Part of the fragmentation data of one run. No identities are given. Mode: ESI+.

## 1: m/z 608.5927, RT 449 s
282.281 (13),
311.260 (17),
313.273 (13),
335.258 (13),
337.275 (19),
370.336 (14),
384.143 (25),
439.209 (24),
440.206 (41),
495.270 (33),
496.269 (95),
520.507 (68),
552.332 (100),
573.492 (31)

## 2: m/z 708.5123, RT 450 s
411.310 (10),
435.311 (15),
439.200 (3),
495.266 (31),
551.332 (28),
575.502 (33),
607.394 (40),
663.453 (80),
667.242 (10),
708.517 (100)

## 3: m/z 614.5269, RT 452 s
314.279 (12),
315.281 (9),
316.285 (15),
340.285 (12),
341.277 (7),
342.286 (7),
343.289 (9),
355.277 (5),
479.423 (6),
509.444 (9),
577.513 (15),
578.516 (8),
579.520 (100),
614.530 (74)

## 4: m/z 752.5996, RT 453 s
453.362 (7),
463.383 (8),
465.399 (10),
479.342 (6),
481.387 (9),
521.458 (5),
547.478 (6),
575.504 (11),
577.513 (7),
591.499 (7),
709.516 (6),
717.605 (24),
735.618 (8),
752.610 (100)

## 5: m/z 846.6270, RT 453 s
519.441 (4),
531.408 (4),
547.390 (10),
549.410 (9),
549.498 (10),
573.410 (6),
573.494 (4),
575.501 (7),
601.525 (12),
661.615 (100),
811.624 (5),
811.652 (12),
828.690 (11),
829.661 (14)

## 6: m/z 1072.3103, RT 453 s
207.032 (2),
221.089 (2),
267.004 (5),
281.051 (8),
341.014 (5),
355.072 (19),
371.103 (16),
429.090 (15),
445.122 (14),
503.110 (6),
519.151 (2),
577.134 (2),
1037.281 (17),
1072.308 (100)

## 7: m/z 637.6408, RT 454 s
337.274 (41),
338.278 (43),
339.290 (43),
340.293 (46),
602.521 (100),
620.532 (25)

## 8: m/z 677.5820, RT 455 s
59.064 (27),
263.240 (8),
378.273 (7),
379.284 (97),
380.288 (100),
381.299 (9),
382.304 (12),
406.303 (7),
489.393 (7),
490.399 (13),
579.530 (11),
600.505 (69),
642.512 (7),
660.528 (48)

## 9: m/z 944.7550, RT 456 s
293.211 (4),
599.514 (3),
611.471 (2),
613.477 (2),
615.496 (5),
617.515 (18),
627.458 (4),
631.491 (14),
645.472 (23),
891.699 (2),
893.721 (5),
909.713 (40),
927.728 (16),
944.746 (100)

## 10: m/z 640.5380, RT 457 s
338.280 (5),
339.283 (8),
340.282 (9),
341.295 (16),
342.289 (11),
369.288 (5),
380.286 (5),
408.318 (5),
535.467 (8),
603.513 (5),
603.530 (9),
604.530 (12),
605.530 (100),
623.541 (16)

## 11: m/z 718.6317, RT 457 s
59.064 (11),
100.113 (54),
319.196 (13),
320.196 (9),
327.289 (8),
421.282 (6),
462.326 (8),
490.344 (5),
577.520 (18),
603.535 (62),
658.454 (6),
658.485 (29),
701.521 (5),
718.636 (100)

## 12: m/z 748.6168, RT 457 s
449.323 (5),
451.338 (7),
475.335 (4),
525.392 (11),
601.512 (5),
607.563 (100),
731.586 (5)

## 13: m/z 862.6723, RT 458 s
251.132 (11),
339.289 (14),
545.362 (14),
553.392 (14),
563.371 (14),
563.396 (24),
571.395 (32),
577.519 (100),
581.403 (18),
589.410 (31),
601.514 (24),
827.646 (27),
844.671 (10),
845.652 (70)

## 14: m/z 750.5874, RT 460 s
451.339 (5),
453.326 (7),
453.356 (4),
463.380 (3),
477.326 (11),
477.357 (4),
479.367 (5),
547.467 (7),
575.499 (19),
589.480 (4),
609.573 (3),
715.593 (3),
733.599 (7),
750.597 (100)

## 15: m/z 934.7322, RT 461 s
291.195 (1),
575.502 (20),
585.448 (1),
601.459 (3),
603.460 (3),
627.470 (2),
629.474 (2),
811.666 (2),
823.679 (2),
865.696 (10),
883.699 (4),
899.710 (2),
917.714 (1),
934.732 (100)

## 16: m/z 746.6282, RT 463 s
88.114 (35),
435.358 (47),
447.311 (69),
449.319 (52),
473.330 (81),
517.413 (43),
571.461 (36),
601.503 (69),
605.539 (64),
605.558 (100),
605.595 (74),
627.528 (89),
631.563 (42),
729.564 (51)

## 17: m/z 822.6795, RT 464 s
211.131 (6),
309.280 (3),
493.420 (4),
505.394 (4),
521.453 (3),
523.399 (19),
531.404 (6),
547.473 (8),
549.414 (18),
549.490 (5),
577.520 (16),
787.650 (14),
805.651 (11),
822.674 (100)

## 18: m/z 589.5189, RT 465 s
313.275 (16),
314.275 (43),
315.279 (52),
316.283 (23),
552.506 (7),
553.508 (10),
554.513 (100),
572.518 (7),
589.524 (96)

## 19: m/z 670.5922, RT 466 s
88.114 (6),
102.094 (5),
313.275 (7),
386.279 (13),
387.280 (14),
397.291 (53),
467.403 (9),
523.475 (24),
551.502 (100),
653.544 (8)

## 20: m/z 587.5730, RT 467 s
313.274 (53),
314.278 (60),
552.506 (100),
570.517 (6)

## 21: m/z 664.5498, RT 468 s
313.274 (24),
314.277 (27),
315.279 (19),
316.272 (11),
367.284 (14),
369.303 (16),
389.305 (10),
390.306 (21),
391.309 (22),
405.297 (13),
407.315 (17),
559.470 (27),
629.543 (66),
647.548 (100)

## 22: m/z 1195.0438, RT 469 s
353.269 (5),
355.283 (14),
383.310 (14),
409.334 (4),
521.459 (26),
549.497 (7),
599.509 (7),
600.523 (47),
600.556 (24),
613.561 (8),
618.509 (5),
626.532 (100),
1195.039 (7)

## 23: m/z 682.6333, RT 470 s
88.077 (9),
88.114 (52),
549.490 (3),
552.327 (2),
553.335 (3),
572.470 (2),
609.390 (3),
609.419 (4),
647.502 (2),
665.451 (18),
682.633 (100)

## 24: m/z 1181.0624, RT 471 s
313.275 (29),
339.289 (25),
551.503 (62),
569.514 (9),
577.518 (74),
586.544 (23),
595.524 (14),
612.556 (100),
1172.322 (4),
1181.056 (28)

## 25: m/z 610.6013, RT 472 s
311.260 (9),
313.275 (41),
337.274 (44),
339.287 (15),
575.502 (100),
577.517 (12),
593.512 (11),
593.540 (5)

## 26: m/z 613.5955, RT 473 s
313.275 (41),
314.278 (43),
339.290 (38),
340.294 (45),
577.521 (5),
578.521 (100),
596.533 (9)

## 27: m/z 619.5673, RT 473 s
203.182 (4),
240.270 (9),
241.276 (5),
270.232 (4),
361.275 (66),
362.279 (100),
602.524 (29)

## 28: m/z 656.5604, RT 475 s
356.282 (11),
357.289 (13),
358.294 (8),
382.293 (12),
385.275 (20),
408.321 (7),
409.316 (8),
410.318 (7),
550.481 (9),
551.484 (12),
579.513 (10),
591.368 (9),
639.530 (7),
656.560 (100)

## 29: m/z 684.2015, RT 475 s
147.066 (2),
207.032 (3),
221.084 (6),
266.997 (3),
281.050 (4),
295.104 (1),
324.988 (1),
341.017 (25),
355.068 (12),
400.983 (3),
429.088 (27),
489.053 (1),
684.202 (100)

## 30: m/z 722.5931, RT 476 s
88.113 (14),
339.292 (2),
423.312 (13),
425.329 (4),
449.328 (7),
463.366 (2),
491.408 (4),
519.441 (10),
575.503 (32),
577.520 (4),
603.534 (24),
607.564 (4),
705.573 (2),
722.598 (100)

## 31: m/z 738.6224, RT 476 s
311.260 (4),
313.274 (5),
439.305 (8),
439.341 (15),
465.354 (38),
467.373 (10),
479.374 (3),
493.387 (8),
549.487 (57),
563.500 (4),
577.517 (30),
703.589 (3),
721.599 (5),
738.616 (100)

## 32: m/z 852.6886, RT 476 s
519.369 (15),
521.458 (53),
523.465 (15),
549.490 (20),
561.445 (56),
563.466 (34),
575.504 (24),
577.516 (28),
589.480 (37),
591.506 (16),
603.536 (25),
617.504 (43),
817.682 (100),
835.693 (20)

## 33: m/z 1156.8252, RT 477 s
266.273 (3),
309.279 (13),
335.302 (2),
560.574 (8),
578.589 (47),
579.593 (22),
635.638 (6),
652.500 (2),
652.666 (4),
653.654 (5),
1148.315 (5),
1156.827 (100)

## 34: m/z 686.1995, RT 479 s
147.064 (3),
207.034 (4),
221.090 (4),
282.044 (5),
341.017 (9),
343.019 (11),
355.065 (9),
356.071 (4),
402.986 (3),
429.082 (7),
430.097 (4),
431.090 (17),
573.482 (4),
686.203 (100)

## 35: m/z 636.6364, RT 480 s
337.274 (42),
339.291 (51),
601.518 (100),
618.583 (6),
619.530 (21),
636.642 (17)

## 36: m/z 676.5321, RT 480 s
197.081 (40),
237.117 (6),
245.116 (4),
327.298 (5),
381.351 (4),
389.315 (5),
409.329 (4),
453.397 (18),
473.382 (8),
493.421 (34),
641.563 (11),
659.501 (30),
659.553 (15),
676.541 (100)

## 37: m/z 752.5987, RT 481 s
313.275 (15),
453.323 (22),
453.358 (33),
465.394 (13),
479.357 (93),
493.409 (12),
507.400 (13),
521.458 (18),
549.487 (100),
563.503 (12),
575.505 (47),
577.520 (81),
591.502 (19),
735.612 (21)

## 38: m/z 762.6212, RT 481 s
102.127 (2),
155.106 (3),
313.279 (2),
339.286 (2),
463.343 (13),
467.378 (3),
489.359 (29),
491.377 (4),
573.486 (59),
577.519 (15),
629.546 (3),
727.574 (3),
745.594 (17),
762.623 (100)

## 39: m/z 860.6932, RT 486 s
339.293 (2),
545.460 (2),
561.413 (37),
575.501 (4),
577.509 (2),
587.437 (8),
589.447 (3),
603.453 (2),
603.537 (11),
675.630 (2),
825.655 (5),
843.661 (3),
843.688 (3),
860.687 (100)

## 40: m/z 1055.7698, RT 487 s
132.135 (3),
151.111 (3),
309.280 (13),
310.272 (7),
339.293 (1),
630.570 (4),
701.531 (6),
955.639 (2),
1047.267 (15),
1055.758 (100)

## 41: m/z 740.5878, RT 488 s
311.257 (11),
313.273 (14),
517.424 (7),
549.487 (100)

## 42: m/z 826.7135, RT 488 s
467.375 (16),
523.473 (29),
527.370 (21),
529.387 (21),
535.432 (66),
549.485 (26),
551.499 (100),
553.392 (15),
575.501 (28),
577.521 (34),
601.516 (25),
791.675 (65),
809.625 (54),
809.663 (33)

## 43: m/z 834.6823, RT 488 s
519.445 (9),
521.452 (3),
535.397 (21),
537.446 (3),
545.456 (8),
547.467 (3),
561.413 (21),
573.485 (8),
577.515 (16),
599.495 (4),
603.530 (6),
799.669 (37),
817.685 (7),
834.685 (100)

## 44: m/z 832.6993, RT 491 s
517.427 (7),
519.439 (18),
533.384 (14),
535.417 (22),
545.458 (8),
561.449 (8),
573.490 (7),
597.488 (12),
601.520 (12),
615.502 (6),
779.650 (5),
797.665 (81),
815.673 (5),
832.693 (100)

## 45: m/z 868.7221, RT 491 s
277.214 (2),
467.371 (2),
509.382 (5),
523.470 (27),
535.397 (6),
561.450 (18),
577.447 (3),
577.519 (5),
589.484 (11),
693.565 (15),
791.626 (2),
817.694 (7),
833.688 (4),
868.722 (100)

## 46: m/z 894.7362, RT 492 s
277.216 (3),
463.341 (5),
491.372 (5),
535.399 (3),
549.487 (23),
561.451 (10),
587.465 (10),
589.482 (7),
603.462 (3),
615.499 (11),
719.580 (22),
843.709 (11),
859.702 (3),
894.739 (100)

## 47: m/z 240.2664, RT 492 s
85.042 (6),
106.039 (5),
127.087 (21),
149.026 (6),
157.098 (4),
181.096 (14),
195.127 (10),
198.092 (4),
198.129 (10),
205.157 (9),
223.117 (5),
223.134 (4),
223.155 (4),
240.269 (100)

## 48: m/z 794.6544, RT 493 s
479.373 (3),
494.391 (4),
495.384 (9),
497.387 (13),
503.413 (6),
521.381 (35),
549.483 (3),
575.503 (16),
577.517 (9),
603.528 (5),
605.541 (2),
745.596 (5),
759.644 (8),
794.663 (100)

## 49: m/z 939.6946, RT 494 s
577.518 (29),
578.525 (34),
613.496 (16),
769.587 (100),
779.576 (30),
815.598 (52),
821.624 (92),
829.609 (67),
835.643 (56),
870.717 (25),
870.752 (17),
886.731 (35),
904.707 (23),
922.722 (19)

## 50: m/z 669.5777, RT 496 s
59.064 (13),
424.357 (3),
578.506 (4),
659.536 (1),
669.575 (100)

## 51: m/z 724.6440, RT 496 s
88.114 (57),
425.326 (5),
451.341 (12),
493.425 (6),
521.457 (14),
549.486 (3),
577.518 (47),
605.551 (5),
724.636 (100)

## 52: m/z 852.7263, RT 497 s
277.214 (4),
523.471 (22),
535.432 (5),
549.484 (5),
561.448 (31),
575.500 (9),
577.516 (15),
579.459 (4),
589.479 (15),
693.559 (7),
799.678 (7),
817.684 (32),
835.697 (5),
852.721 (100)

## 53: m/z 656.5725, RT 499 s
355.284 (9),
356.289 (16),
357.291 (12),
381.300 (27),
382.303 (61),
383.308 (63),
384.319 (32),
385.322 (28),
410.335 (17),
411.338 (17),
550.491 (28),
551.494 (100),
579.524 (10),
656.570 (79)

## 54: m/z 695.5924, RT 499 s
59.064 (17),
381.295 (2),
579.533 (2),
580.538 (33),
695.591 (100)

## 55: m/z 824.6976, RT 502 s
277.218 (6),
495.440 (44),
517.422 (6),
533.421 (23),
549.485 (13),
551.510 (7),
561.451 (16),
577.519 (37),
589.478 (18),
771.656 (6),
773.660 (12),
789.657 (14),
806.685 (5),
824.694 (100)

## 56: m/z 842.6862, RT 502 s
493.391 (5),
523.381 (7),
525.384 (5),
541.379 (4),
543.400 (23),
545.422 (18),
569.419 (7),
601.507 (8),
601.531 (7),
603.536 (23),
619.531 (6),
807.651 (8),
825.657 (40),
842.687 (100)

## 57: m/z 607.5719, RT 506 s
266.285 (53),
267.288 (43),
284.296 (7),
285.298 (6),
340.358 (18),
341.362 (21),
589.611 (100)

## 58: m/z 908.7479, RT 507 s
575.500 (5),
577.518 (67),
591.498 (30),
613.485 (4),
617.514 (100),
855.737 (8),
873.746 (34),
891.739 (6)

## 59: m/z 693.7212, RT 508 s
88.114 (19),
337.274 (17),
338.274 (16),
340.294 (7),
393.340 (7),
394.338 (10),
395.353 (16),
396.355 (28),
408.319 (6),
588.507 (8),
606.622 (7),
658.584 (100),
676.593 (28),
693.725 (40)

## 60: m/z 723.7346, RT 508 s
59.064 (21),
88.115 (10),
407.309 (19),
412.347 (7),
466.361 (13),
575.499 (11),
580.366 (30),
590.492 (9),
608.562 (7),
618.612 (7),
663.459 (8),
706.507 (100),
706.566 (12),
723.725 (23)

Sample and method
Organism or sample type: Homo sapiens
Treatment: vehicle control (untreated)
Material: white adipose tissue
Method: positive ion mode
Dataset: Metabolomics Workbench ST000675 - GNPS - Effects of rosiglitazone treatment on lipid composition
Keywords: Metabolomics Workbench, ST000675, MS analysis
Repository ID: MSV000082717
